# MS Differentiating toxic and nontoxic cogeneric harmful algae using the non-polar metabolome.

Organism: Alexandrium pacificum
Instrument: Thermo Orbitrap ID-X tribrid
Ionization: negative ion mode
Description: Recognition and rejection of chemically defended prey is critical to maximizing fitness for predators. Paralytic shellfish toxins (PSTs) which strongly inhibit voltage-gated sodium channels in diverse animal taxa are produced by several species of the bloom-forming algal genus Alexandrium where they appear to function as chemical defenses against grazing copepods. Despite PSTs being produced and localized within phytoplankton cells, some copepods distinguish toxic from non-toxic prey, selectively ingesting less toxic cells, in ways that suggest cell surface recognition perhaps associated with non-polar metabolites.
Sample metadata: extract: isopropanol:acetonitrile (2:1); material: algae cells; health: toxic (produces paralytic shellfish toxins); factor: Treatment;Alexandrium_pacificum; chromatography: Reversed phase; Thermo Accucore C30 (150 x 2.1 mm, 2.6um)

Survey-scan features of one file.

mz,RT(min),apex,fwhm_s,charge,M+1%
424.156,1.91,9.3e4,3,-,-
353.269,1.92,4.5e5,11,-,-
299.099,1.92,1.4e5,17,-,-
307.195,1.92,2.8e5,6,1,16
383.223,1.92,1.5e5,6,-,-
669.184,1.93,4.4e5,6,1,65
337.205,1.93,3.5e5,6,1,17
200.859,1.93,1.5e5,2,-,-
581.300,1.93,1.3e5,5,-,-
264.161,1.93,9.0e4,7,-,-
268.986,1.93,8.7e4,26,-,-
373.111,1.94,3.8e5,3,1,20
711.399,1.94,1.9e5,4,-,-
354.273,1.94,1.2e5,11,-,-
305.023,1.94,8.6e4,42,-,-
341.212,1.95,3.9e5,5,1,26
402.114,1.95,1.7e5,3,-,-
462.344,1.95,1.3e5,4,-,-
487.020,1.95,1.2e5,60,-,-
423.007,1.95,1.1e5,18,-,-
381.301,1.96,3.9e5,9,-,-
229.196,1.96,1.2e5,4,-,-
559.327,1.96,1.1e5,14,-,-
653.427,1.97,9.6e4,16,-,-
457.354,1.97,9.1e4,20,-,-
411.312,1.98,4.8e5,15,1,24
544.290,1.98,3.4e5,5,1,31
828.567,1.98,1.3e5,4,1,45
762.552,1.98,1.3e5,3,-,-
664.322,1.98,1.3e5,7,-,-
417.211,1.98,1.0e5,9,-,-
1091.720,1.99,3.6e5,6,-,-
495.334,1.99,1.2e5,7,-,-
421.260,1.99,9.3e4,6,-,-
469.354,2.00,3.7e5,22,-,-
430.297,2.00,2.6e5,4,1,42
821.436,2.00,2.3e5,7,1,59
497.349,2.00,1.6e5,34,-,-
173.435,2.00,1.3e5,7,-,-
637.287,2.00,1.1e5,7,-,-
